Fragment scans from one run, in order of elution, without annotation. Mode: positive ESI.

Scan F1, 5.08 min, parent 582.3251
[582.322,100.0], [571.828,20.5], [400.083,19.1], [193.067,17.7], [232.127,15.5], [424.906,14.8], [502.978,14.6], [194.003,13.9], [527.040,13.9], [507.030,13.0], [535.982,13.0], [400.943,12.7], [351.199,12.3], [498.800,12.3], [315.900,12.0], [328.993,12.0], [377.146,11.8], [398.242,11.6], [324.999,11.4], [580.134,11.1], [375.220,10.7], [201.076,10.5], [510.770,10.5], [580.321,10.5], [332.813,10.2], [432.844,10.0], [491.908,10.0], [282.952,9.8]

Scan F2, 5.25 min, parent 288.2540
[288.252,100.0], [211.949,14.2], [244.122,13.6], [164.023,12.5], [229.057,11.6], [254.041,11.6], [135.089,11.0], [175.147,11.0], [270.247,11.0], [169.010,10.8], [231.915,10.7], [271.239,10.7], [209.073,10.5], [113.060,10.1], [160.988,10.1], [216.022,10.1], [242.913,10.1], [243.013,9.9], [162.056,9.7], [186.830,9.3], [212.010,9.3], [200.138,8.8], [267.082,8.8], [154.940,7.1], [114.919,6.0], [200.197,4.9]

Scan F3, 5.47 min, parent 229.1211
[212.163,100.0], [194.154,29.2], [166.160,20.4], [149.129,13.4], [167.159,13.4], [184.168,11.9], [213.147,11.5], [213.166,10.9], [159.116,9.0], [100.078,8.0], [184.128,8.0], [186.110,7.4], [181.099,7.3], [209.128,6.9], [111.082,6.3], [134.099,6.3], [136.044,6.2], [159.042,6.2], [174.955,6.1], [214.174,6.1], [110.094,6.0], [170.101,6.0], [141.971,5.9], [178.006,5.7], [168.937,5.6], [196.138,5.6], [97.058,5.5], [142.163,5.5]

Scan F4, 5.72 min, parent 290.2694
[290.265,100.0], [118.086,20.3], [128.065,16.6], [272.259,15.5], [269.090,15.3], [282.906,14.3], [266.004,13.5], [106.086,12.1], [140.146,11.5], [175.147,11.0], [214.892,10.2], [119.095,9.8], [193.989,9.8], [136.079,9.6], [261.038,9.6], [200.028,9.0], [205.004,9.0], [214.180,8.6], [273.176,8.4], [173.128,7.8], [230.079,7.4], [265.079,7.2], [168.992,6.8], [222.977,6.1]

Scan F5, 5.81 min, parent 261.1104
[261.109,100.0], [259.143,19.6], [183.993,8.5], [224.001,7.6], [128.984,7.2], [181.019,7.2], [143.993,7.0], [175.994,7.0], [218.945,7.0], [259.215,7.0], [158.060,6.5], [180.078,6.5], [207.961,6.1], [131.003,6.0], [111.117,5.8], [176.012,5.6], [238.038,5.6], [194.000,5.5], [197.976,5.3], [136.076,4.7], [158.103,4.7], [183.084,4.7], [235.011,4.7], [215.099,4.6], [229.871,4.1], [251.087,3.3], [164.944,2.7]

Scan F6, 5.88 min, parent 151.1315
[135.104,100.0], [151.131,29.4], [134.096,27.6], [136.106,23.2], [120.079,15.5], [48.925,5.6], [111.006,4.8], [149.115,4.8], [121.080,4.4], [133.091,4.3], [107.068,4.2], [106.064,4.0], [121.088,4.0], [135.967,3.9], [124.070,3.6], [130.992,3.2], [132.002,3.2], [136.016,3.2], [137.076,3.2], [109.100,3.0], [110.977,3.0], [134.941,2.5]

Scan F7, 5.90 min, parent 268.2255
[268.224,100.0], [135.003,8.1], [235.041,8.1], [244.063,7.5], [229.943,7.0], [211.202,6.6], [221.153,5.7], [195.110,5.6], [222.963,5.5], [97.964,5.3], [169.100,5.3], [188.914,5.2], [211.128,5.2], [235.151,5.1], [211.046,4.2], [166.078,4.1], [193.006,4.1], [142.990,3.8], [177.123,2.9]

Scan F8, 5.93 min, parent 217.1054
[217.104,100.0], [119.030,14.0], [151.112,12.4], [181.158,11.6], [91.057,10.6], [180.150,10.4], [128.984,10.0], [98.954,9.4], [116.953,9.1], [198.904,9.1], [174.902,8.7], [188.127,8.7], [174.973,5.9], [176.142,4.9], [192.045,4.5]

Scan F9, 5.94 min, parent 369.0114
[320.990,100.0], [349.006,96.5], [247.930,72.6], [330.002,67.2], [313.947,64.6], [259.908,62.8], [179.118,60.2], [331.986,57.5], [260.068,56.6], [358.012,54.9], [180.107,54.0], [213.017,52.2], [271.170,52.2], [367.095,52.2], [252.068,49.6], [263.940,48.7], [316.945,48.7], [326.062,48.7], [355.963,48.7], [138.989,46.9], [230.880,46.9], [241.180,46.9], [323.150,46.9], [266.884,45.1], [277.973,45.1], [278.976,45.1], [120.975,44.2], [246.960,44.2]

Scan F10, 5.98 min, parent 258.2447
[258.242,100.0], [214.227,30.8], [178.088,30.0], [139.052,26.0], [241.060,26.0], [231.158,25.6], [182.077,24.8], [239.160,23.6], [201.167,23.2], [125.023,21.6], [162.028,21.2], [218.951,18.8], [256.202,18.8], [256.266,18.8], [212.979,17.2], [186.023,16.4], [202.952,16.4], [200.924,16.0], [181.099,15.6], [255.308,15.2], [233.914,14.4], [249.028,14.4], [256.081,14.4], [256.709,13.6], [181.073,10.4]

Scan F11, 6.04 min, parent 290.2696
[290.268,100.0], [228.229,18.5], [272.262,6.6], [219.172,6.1], [211.972,5.7], [288.157,5.6], [239.952,5.4], [120.084,4.9], [204.042,4.9], [229.235,4.8], [202.017,4.7], [184.209,4.5], [248.075,4.5], [116.001,4.3], [132.106,4.3], [288.118,4.3], [197.025,4.2], [215.186,4.2], [153.026,4.0], [253.115,3.9], [222.968,3.7], [232.929,3.7], [237.084,3.6], [230.952,3.3], [271.236,3.1], [243.069,2.2]

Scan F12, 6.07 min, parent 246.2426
[226.180,100.0], [246.243,50.2], [227.184,30.4], [198.189,25.2], [208.169,22.6], [180.175,21.9], [181.159,14.4], [163.147,9.2], [173.132,8.7], [181.179,7.6], [199.189,7.1], [209.173,6.7], [171.962,6.3], [129.076,6.0], [228.028,6.0], [107.086,5.9], [114.090,5.9], [214.105,5.6], [123.119,5.5], [161.036,5.5], [174.137,5.4], [184.205,5.4], [190.158,5.4], [139.113,5.2], [131.005,5.1], [131.084,5.0], [149.132,4.9], [156.177,4.9]

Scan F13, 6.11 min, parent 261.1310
[261.129,100.0], [259.145,17.6], [140.920,17.1], [192.968,17.1], [228.970,15.3], [191.971,14.6], [235.093,13.7], [209.995,13.4], [186.039,13.0], [184.004,12.7], [219.128,12.5], [234.929,12.5], [107.089,12.3], [229.090,11.8], [178.910,11.1], [230.019,10.2], [175.912,9.7], [241.879,9.0], [259.107,9.0], [173.062,7.2], [215.975,7.2], [180.941,6.9]

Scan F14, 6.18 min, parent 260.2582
[260.259,100.0], [106.088,23.3], [214.195,11.9], [174.992,11.7], [168.976,11.6], [220.938,11.6], [240.973,10.9], [213.089,10.7], [152.036,10.5], [179.960,10.4], [98.989,9.5], [244.097,9.3], [135.077,9.2], [177.001,8.8], [234.944,7.9], [235.951,7.9], [211.069,7.8], [171.102,7.3], [258.284,6.9], [240.063,6.4], [151.005,6.2], [130.025,5.9], [214.938,5.7], [196.129,5.4]

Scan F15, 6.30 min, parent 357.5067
[247.983,100.0], [220.973,76.2], [304.045,63.1], [188.997,26.3], [177.000,22.8], [185.923,10.7], [211.110,10.6], [305.048,10.6], [248.985,10.4], [302.035,10.4], [334.089,9.3], [335.101,9.1], [233.002,8.5], [253.993,8.3], [299.195,8.0], [137.021,7.9], [305.180,7.9], [333.097,7.9], [149.004,7.7], [216.930,7.7], [259.982,7.6], [285.173,7.4], [184.074,7.2], [228.034,7.1], [285.109,6.9], [275.930,6.5], [296.194,6.5], [297.267,6.5]

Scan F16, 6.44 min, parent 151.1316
[135.104,100.0], [134.097,41.8], [151.131,25.6], [120.080,16.8], [136.106,14.7], [103.058,5.4], [122.105,5.2], [135.031,4.7], [132.005,4.6], [104.008,4.5], [106.065,4.5], [110.005,4.5], [119.065,4.2], [138.059,4.2], [137.111,4.1], [149.125,4.1], [117.056,3.8], [128.027,3.7], [107.071,3.6], [123.066,3.3], [132.083,3.0], [135.008,2.6], [146.016,2.0]

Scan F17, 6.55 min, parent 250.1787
[250.178,100.0], [195.013,11.1], [195.086,9.7], [188.021,9.5], [181.939,9.3], [209.981,9.3], [190.018,9.0], [166.977,8.4], [192.081,8.1], [214.006,8.0], [147.985,7.8], [194.935,7.5], [237.130,7.1], [222.942,6.5], [202.963,6.2], [231.104,5.5], [207.007,4.7], [151.940,4.0]

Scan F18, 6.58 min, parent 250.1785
[250.177,100.0], [229.178,9.5], [228.127,8.6], [232.079,8.6], [180.955,8.5], [158.924,7.7], [205.115,7.6], [152.083,7.3], [162.974,7.0], [166.933,6.9], [248.053,6.6], [221.154,6.4], [220.069,6.1], [231.903,6.0], [180.904,5.9], [228.915,5.6], [202.941,5.2], [193.997,5.1], [200.958,5.0], [128.988,4.8], [233.123,3.3]

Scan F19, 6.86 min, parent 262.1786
[262.176,100.0], [152.115,31.5], [230.052,29.0], [195.005,27.8], [206.008,27.0], [166.076,26.2], [162.117,23.8], [190.960,23.8], [173.125,22.6], [179.000,22.2], [222.918,21.0], [243.178,21.0], [238.945,20.6], [176.993,19.0], [212.149,18.5], [233.026,18.1], [192.976,16.1], [225.146,15.3], [199.131,12.9], [239.887,12.9], [240.945,12.5]

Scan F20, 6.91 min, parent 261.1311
[261.131,100.0], [132.006,16.6], [219.104,14.6], [138.064,14.2], [177.985,13.8], [222.016,13.8], [220.991,13.5], [221.118,12.9], [128.986,12.0], [159.113,10.9], [176.977,10.0], [136.090,9.8], [170.036,9.8], [221.977,9.2], [135.001,8.7], [233.111,8.5], [259.164,7.9], [252.884,7.4], [178.918,7.2], [114.958,6.5]

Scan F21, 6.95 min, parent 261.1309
[261.130,100.0], [247.129,11.6], [251.115,10.3], [214.014,9.6], [164.074,9.4], [240.939,9.4], [134.941,9.0], [160.986,9.0], [166.897,9.0], [233.959,9.0], [218.928,8.8], [228.961,8.7], [152.965,8.3], [203.224,8.1], [184.125,7.9], [190.971,7.9], [136.079,7.8], [241.053,7.4], [160.113,6.9], [259.164,6.0], [179.142,4.7]

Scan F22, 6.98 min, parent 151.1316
[135.104,100.0], [134.095,38.5], [151.131,29.0], [136.108,17.9], [120.082,12.2], [107.073,6.2], [132.003,5.4], [106.067,4.0], [115.056,3.9], [109.058,3.6], [110.006,3.5], [107.089,3.5], [132.087,3.5], [111.008,3.2], [138.092,3.1], [108.074,2.8], [121.088,2.8], [148.109,2.8], [128.963,2.6], [131.001,2.5], [118.064,2.3], [119.076,2.2]

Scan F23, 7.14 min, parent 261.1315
[261.129,100.0], [119.052,20.1], [227.085,13.6], [174.976,12.0], [97.992,11.5], [176.943,11.5], [200.978,11.3], [254.961,10.5], [143.957,10.0], [258.988,9.6], [209.122,9.0], [143.090,8.5], [219.949,8.0], [220.932,8.0], [223.977,7.7], [136.025,7.3], [237.032,7.3], [205.010,6.8], [129.985,5.2], [116.949,4.8], [159.120,4.7], [193.012,4.7], [115.058,4.5], [218.189,4.2]

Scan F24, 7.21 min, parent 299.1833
[299.182,100.0], [257.250,14.3], [270.145,13.3], [206.103,12.9], [123.121,12.5], [240.232,11.7], [114.943,10.9], [221.228,10.9], [297.196,10.9], [177.168,10.7], [265.936,10.7], [283.200,10.7], [193.997,10.5], [214.918,10.5], [183.111,10.4], [238.102,10.4], [275.252,10.4], [281.248,10.2], [297.284,10.0], [197.142,9.8], [193.100,9.6], [166.995,9.0], [297.119,9.0], [174.921,8.6], [225.884,8.4], [222.942,8.2], [265.251,8.0], [242.246,7.8]

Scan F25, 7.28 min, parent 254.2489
[254.247,100.0], [137.968,10.3], [222.983,9.2], [161.041,7.9], [100.074,7.7], [194.006,7.7], [208.128,7.5], [212.941,7.3], [132.928,7.0], [242.892,7.0], [198.094,6.9], [192.871,6.6], [196.138,5.9], [231.973,5.2]

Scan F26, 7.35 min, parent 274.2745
[274.277,100.0], [254.250,59.3], [272.258,42.9], [256.265,27.1], [255.247,14.6], [238.951,11.2], [149.006,11.1], [182.111,9.4], [155.943,9.3], [235.988,9.3], [256.929,9.3], [209.969,9.1], [189.062,8.9], [99.988,8.8], [233.120,8.6], [212.936,8.3], [106.084,8.0], [110.098,8.0], [172.124,8.0], [146.050,7.8], [182.001,7.0], [248.956,7.0], [216.851,6.8], [269.034,6.8], [252.992,6.5], [209.131,6.3], [231.955,6.0], [267.177,5.9]

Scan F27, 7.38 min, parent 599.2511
[287.138,100.0], [269.129,36.1], [271.103,25.7], [225.100,22.1], [227.117,19.6], [383.944,14.3], [348.133,14.2], [341.867,13.8], [271.144,12.9], [199.086,12.6], [267.109,11.3], [188.130,11.0], [270.121,10.8], [596.285,10.8], [572.853,10.6], [597.310,10.6], [342.954,10.3], [206.094,10.1], [285.133,10.1], [186.094,9.7], [239.111,9.7], [199.120,9.6], [508.515,9.2], [120.081,9.0], [253.100,9.0], [337.268,9.0], [342.324,9.0], [356.128,9.0]

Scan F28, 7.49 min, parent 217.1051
[217.104,100.0], [145.101,12.7], [114.919,11.6], [168.108,11.6], [199.002,10.6], [194.125,10.4], [153.076,10.2], [126.011,9.8], [211.015,9.8], [198.915,9.6], [100.992,9.4], [162.041,8.8], [110.975,8.0], [197.942,8.0], [158.972,7.6], [177.030,7.3], [205.038,6.9], [174.992,6.1], [178.088,5.1], [215.257,4.9]

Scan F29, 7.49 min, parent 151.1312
[135.104,100.0], [134.096,36.8], [151.131,23.5], [136.108,18.6], [120.084,12.8], [132.004,5.0], [121.082,3.2], [148.114,3.2], [107.091,3.0], [91.057,2.8], [117.065,2.7], [124.075,2.6], [134.854,2.6], [128.984,2.4], [108.080,2.2], [118.068,2.2], [137.146,2.2], [106.068,2.1]

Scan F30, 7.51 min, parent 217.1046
[217.104,100.0], [167.088,15.1], [106.090,12.8], [112.997,12.0], [181.982,12.0], [197.968,11.3], [201.012,11.1], [131.051,10.7], [132.005,10.7], [215.251,9.1], [215.120,8.7], [160.958,8.3], [131.005,6.4]

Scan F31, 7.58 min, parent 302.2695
[302.269,100.0], [300.290,26.1], [242.245,9.7], [267.932,6.3], [266.202,6.0], [163.114,5.9], [247.946,5.9], [134.081,5.8], [145.106,5.8], [221.874,5.6], [167.984,5.5], [177.868,5.0], [284.179,5.0], [287.183,5.0], [105.043,4.9], [157.908,4.9], [245.147,4.9], [182.915,4.7], [155.082,4.4], [284.263,4.2], [203.142,4.2], [121.918,4.0], [212.942,4.0], [282.277,4.0], [193.998,3.9], [184.109,3.8], [175.915,3.7], [275.963,3.7]

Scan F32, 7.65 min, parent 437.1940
[437.193,100.0], [358.419,8.2], [175.082,8.0], [301.202,8.0], [338.915,7.7], [141.999,6.7], [153.000,6.6], [250.913,6.3], [256.030,6.1], [404.826,6.0], [129.971,5.9], [112.986,5.8], [361.043,5.7], [321.161,5.6], [297.136,5.3], [376.880,5.3], [381.223,5.3], [426.298,5.3], [348.935,5.2], [280.041,4.8], [381.316,4.8], [335.046,4.5], [179.094,4.1], [197.976,4.1], [369.877,4.1], [274.896,4.0], [139.041,3.9], [286.880,3.9]

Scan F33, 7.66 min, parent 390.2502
[390.248,100.0], [340.000,20.8], [214.124,15.1], [338.999,15.1], [340.974,12.4], [205.969,10.2], [329.893,9.9], [210.960,9.4], [349.005,9.4], [132.051,9.2], [146.067,9.2], [323.397,9.1], [330.002,8.1], [384.307,7.9], [388.214,7.9], [278.080,7.5], [263.055,7.3], [212.147,7.2], [166.990,7.1], [351.897,7.1], [215.128,6.9], [310.950,6.9], [131.067,6.8], [314.904,6.8], [329.167,6.8]

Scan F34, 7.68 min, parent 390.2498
[390.248,100.0], [121.012,13.7], [138.984,13.3], [247.927,12.9], [214.124,10.7], [277.085,8.9], [148.075,8.6], [146.062,8.1], [212.149,8.1], [348.999,8.1], [115.069,7.9], [202.020,7.5], [253.084,7.4], [132.046,7.3], [167.940,7.2], [240.942,7.0], [302.969,7.0], [319.992,7.0], [345.083,7.0], [249.956,6.9], [328.222,6.9], [172.064,6.8], [376.876,6.8], [195.019,6.7], [268.014,6.5], [287.953,6.5], [358.001,6.2], [338.249,5.9]

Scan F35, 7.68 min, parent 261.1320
[261.129,100.0], [259.167,17.0], [212.135,11.8], [222.185,11.0], [238.975,10.3], [237.056,10.1], [156.095,9.6], [220.929,9.6], [120.938,9.3], [242.214,9.3], [137.008,8.9], [184.206,8.6], [219.104,8.1], [146.994,7.9], [241.165,7.9], [202.216,7.7], [196.980,7.6], [259.222,7.6], [204.927,7.4], [175.055,7.2], [232.932,7.2], [146.939,6.5], [223.959,6.3], [236.925,6.3], [177.948,5.7], [259.122,4.5]

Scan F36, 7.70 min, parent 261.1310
[261.131,100.0], [259.169,33.2], [215.173,11.7], [213.910,11.3], [229.081,11.1], [198.952,10.9], [136.925,10.8], [159.942,10.8], [235.988,10.6], [133.066,10.2], [96.998,10.0], [147.042,9.5], [259.278,9.3], [154.938,9.1], [140.075,9.0], [197.973,9.0], [177.980,8.6], [128.990,8.2], [244.963,8.2], [101.949,7.5], [141.036,7.5], [209.053,7.2], [185.096,6.6], [197.993,6.5], [176.073,5.9], [219.087,5.7], [221.160,4.8], [222.183,3.8]

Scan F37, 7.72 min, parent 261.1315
[261.130,100.0], [222.183,25.7], [230.104,15.9], [179.974,13.4], [209.134,13.0], [107.052,12.5], [238.947,10.9], [188.138,10.7], [202.895,10.7], [175.053,10.5], [194.980,10.5], [218.990,10.5], [152.950,10.0], [259.169,10.0], [256.952,9.5], [134.948,8.2]

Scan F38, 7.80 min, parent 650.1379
[650.135,100.0], [648.146,28.3], [576.082,15.7], [528.162,14.9], [592.122,13.4], [403.014,12.9], [616.168,12.9], [590.162,12.8], [542.133,11.9], [511.151,11.3], [527.145,11.3], [256.257,10.5], [591.128,10.5], [555.149,10.0], [586.407,10.0], [599.243,10.0], [618.171,9.7], [625.859,9.3], [558.181,9.1], [641.621,9.0], [527.175,8.8], [541.994,8.7], [589.157,8.7], [499.152,8.5], [556.072,8.5], [524.130,8.4], [537.149,8.4], [570.172,8.2]

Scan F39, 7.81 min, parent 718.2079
[614.159,100.0], [572.150,52.8], [615.161,50.6], [573.154,25.3], [528.151,15.3], [616.167,12.3], [612.152,10.1], [660.148,9.7], [570.155,9.6], [613.171,8.6], [586.160,8.2], [674.170,7.5], [574.140,6.7], [574.170,6.5], [617.168,6.5], [554.132,6.2], [645.003,6.2], [658.189,6.0], [674.187,5.9], [641.606,5.8], [663.130,5.8], [654.139,5.6], [701.131,5.3], [510.134,5.3], [265.138,5.2], [614.051,5.1], [714.079,5.1], [555.136,4.9]

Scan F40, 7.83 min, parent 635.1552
[616.178,100.0], [635.152,69.7], [617.174,23.9], [557.164,17.9], [632.170,15.0], [618.184,13.6], [498.142,13.5], [558.158,10.0], [633.177,9.9], [575.060,9.7], [573.081,9.4], [628.125,9.1], [576.144,8.5], [403.434,8.0], [570.198,7.9], [575.303,7.9], [619.255,7.6], [629.150,7.6], [560.148,7.4], [615.196,7.3], [267.935,7.1], [296.204,7.1], [614.189,7.1], [574.177,6.8], [610.142,6.8], [390.944,6.7], [616.435,6.7], [459.263,6.5]

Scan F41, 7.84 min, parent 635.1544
[616.174,100.0], [635.145,92.5], [617.180,23.1], [633.177,14.5], [618.170,14.2], [615.164,14.1], [557.167,13.8], [632.168,11.8], [287.838,10.3], [140.141,9.4], [489.097,9.2], [340.188,9.0], [523.137,8.9], [633.100,8.9], [555.176,8.3], [270.905,8.0], [479.078,7.9], [608.688,7.9], [622.017,7.9], [436.001,7.7], [616.460,7.7], [499.161,7.6], [558.161,7.6], [466.000,7.5], [552.147,7.5], [528.152,7.3], [339.194,7.2], [616.317,7.2]

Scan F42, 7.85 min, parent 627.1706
[616.179,100.0], [617.177,38.5], [624.033,31.3], [625.033,30.6], [594.165,24.5], [521.130,21.1], [557.151,17.6], [574.078,17.3], [580.614,16.1], [614.181,16.1], [612.740,15.4], [620.142,15.4], [542.002,15.0], [623.124,15.0], [376.941,14.7], [404.070,14.7], [428.195,14.7], [252.050,13.8], [437.973,13.8], [567.014,13.8], [459.937,13.1], [556.162,13.1], [339.197,12.8], [540.999,12.4], [396.972,11.9], [622.038,11.6], [147.079,11.4], [403.246,11.2]

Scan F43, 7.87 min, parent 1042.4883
[616.175,100.0], [617.178,48.4], [1042.476,23.5], [618.182,22.2], [615.176,15.3], [727.104,13.9], [922.115,13.9], [475.196,12.2], [558.177,12.0], [872.614,11.6], [635.205,11.0], [557.162,10.6], [1019.215,10.6], [424.217,10.4], [635.059,10.0], [633.085,9.6], [813.128,9.6], [690.076,9.2], [614.183,8.8], [634.157,8.8], [834.721,8.8], [1023.547,8.8], [405.940,8.4], [645.013,8.2], [610.127,8.0], [614.313,7.8], [832.337,7.8], [722.154,7.5]

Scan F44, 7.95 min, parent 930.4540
[616.174,100.0], [617.177,40.9], [616.227,26.3], [614.184,16.2], [172.113,14.1], [595.726,13.2], [828.637,13.2], [549.680,12.9], [309.149,12.5], [602.009,12.5], [682.017,12.2], [323.229,12.0], [477.746,12.0], [796.108,12.0], [615.166,11.5], [261.135,11.3], [928.599,11.3], [469.038,11.1], [923.373,10.8], [700.129,10.6], [928.120,10.1], [616.416,9.9], [618.167,9.9], [656.186,9.9], [791.157,9.9], [510.285,9.6], [604.942,9.6], [757.932,9.6]

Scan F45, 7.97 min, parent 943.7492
[616.172,100.0], [617.177,45.9], [618.179,22.0], [643.992,14.3], [325.132,13.7], [783.250,12.7], [943.761,12.0], [133.100,11.8], [326.217,11.8], [558.807,11.0], [523.966,10.8], [622.033,10.8], [557.159,10.2], [618.240,10.2], [830.597,10.2], [872.860,10.2], [829.130,10.0], [672.916,9.8], [881.998,9.8], [614.172,9.6], [863.045,9.6], [917.214,9.6], [617.058,9.4], [848.583,9.4], [941.964,9.0], [461.851,8.4], [615.196,8.4], [641.333,8.2]

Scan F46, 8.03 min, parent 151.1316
[135.104,100.0], [134.097,34.7], [151.129,25.2], [136.108,11.0], [120.079,8.5], [91.054,4.9], [122.093,4.1], [105.062,3.4], [119.069,3.3], [133.096,3.3], [109.088,3.2], [121.089,3.2], [110.010,3.2], [132.002,3.1], [129.108,2.8], [110.063,2.6], [71.074,2.5], [91.119,2.5], [107.080,2.4], [106.066,2.3], [118.079,2.2], [129.018,2.1]

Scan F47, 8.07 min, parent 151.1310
[135.104,100.0], [151.131,34.5], [134.097,34.1], [136.106,14.1], [120.079,7.9], [122.098,5.7], [121.085,2.9], [132.003,2.6], [91.053,2.6], [120.125,2.5], [93.069,2.5], [149.057,2.5], [108.986,2.4], [110.008,2.4], [138.092,2.4], [115.055,2.2], [117.071,2.2], [106.064,2.2], [148.110,2.1], [119.070,2.0]

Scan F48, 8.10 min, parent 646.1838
[644.010,100.0], [646.179,22.4], [486.179,10.2], [631.166,8.4], [594.634,8.3], [151.071,7.8], [447.036,7.5], [343.219,6.9], [386.182,6.8], [401.171,6.5], [524.168,6.5], [641.273,6.5], [239.046,6.4], [616.189,6.4], [643.816,6.4], [589.133,6.3], [456.142,6.1], [553.157,6.1], [502.113,5.9], [569.191,5.9], [215.026,5.8], [571.121,5.8], [416.705,5.7], [496.133,5.7], [595.041,5.7], [643.064,5.7], [333.107,5.5], [558.384,5.5]

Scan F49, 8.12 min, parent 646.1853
[644.010,100.0], [324.291,8.7], [616.173,8.7], [553.137,8.1], [382.051,7.8], [631.161,7.7], [558.116,6.6], [476.820,6.4], [511.144,6.3], [546.023,6.0], [410.980,5.7], [224.946,5.6], [615.147,5.5], [437.169,5.4], [591.120,5.3], [487.782,5.1], [588.940,4.9], [167.011,4.8], [569.161,4.8], [629.162,4.8], [558.167,4.6], [603.113,4.6], [333.962,4.4], [603.240,4.4], [401.892,4.3], [628.167,4.3], [527.160,4.2], [587.164,4.2]

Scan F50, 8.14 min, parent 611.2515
[555.167,100.0], [557.160,33.1], [556.170,23.1], [611.249,20.2], [476.178,15.8], [458.169,11.5], [558.156,11.0], [496.153,10.9], [496.186,9.7], [536.191,9.2], [498.156,8.2], [477.173,7.9], [197.087,7.8], [374.130,7.7], [418.095,7.4], [344.139,7.1], [511.131,7.1], [315.133,6.9], [429.890,6.9], [341.124,6.7], [558.192,6.7], [283.147,6.6], [369.781,6.5], [554.918,6.5], [573.286,6.4], [330.157,6.2], [458.845,6.2], [599.180,6.2]

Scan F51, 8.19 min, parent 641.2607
[641.267,100.0], [309.125,79.5], [310.133,42.9], [322.028,42.3], [295.105,41.0], [414.364,41.0], [583.269,41.0], [281.096,40.4], [558.008,39.1], [623.249,39.1], [450.941,38.5], [221.074,37.2], [297.119,37.2], [521.132,35.9], [156.989,35.3], [441.144,35.3], [511.860,35.3], [616.185,35.3], [309.174,34.6], [206.083,34.0], [254.098,34.0], [271.102,34.0], [463.212,34.0], [553.719,34.0], [598.041,34.0], [341.117,33.3], [359.875,32.7], [561.997,32.7]

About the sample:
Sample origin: Streptococcus sobrinus
Acquired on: maXis
Preparation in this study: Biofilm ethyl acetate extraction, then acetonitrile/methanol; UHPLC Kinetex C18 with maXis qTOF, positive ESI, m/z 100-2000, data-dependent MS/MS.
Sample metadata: material: biofilm extract
Project: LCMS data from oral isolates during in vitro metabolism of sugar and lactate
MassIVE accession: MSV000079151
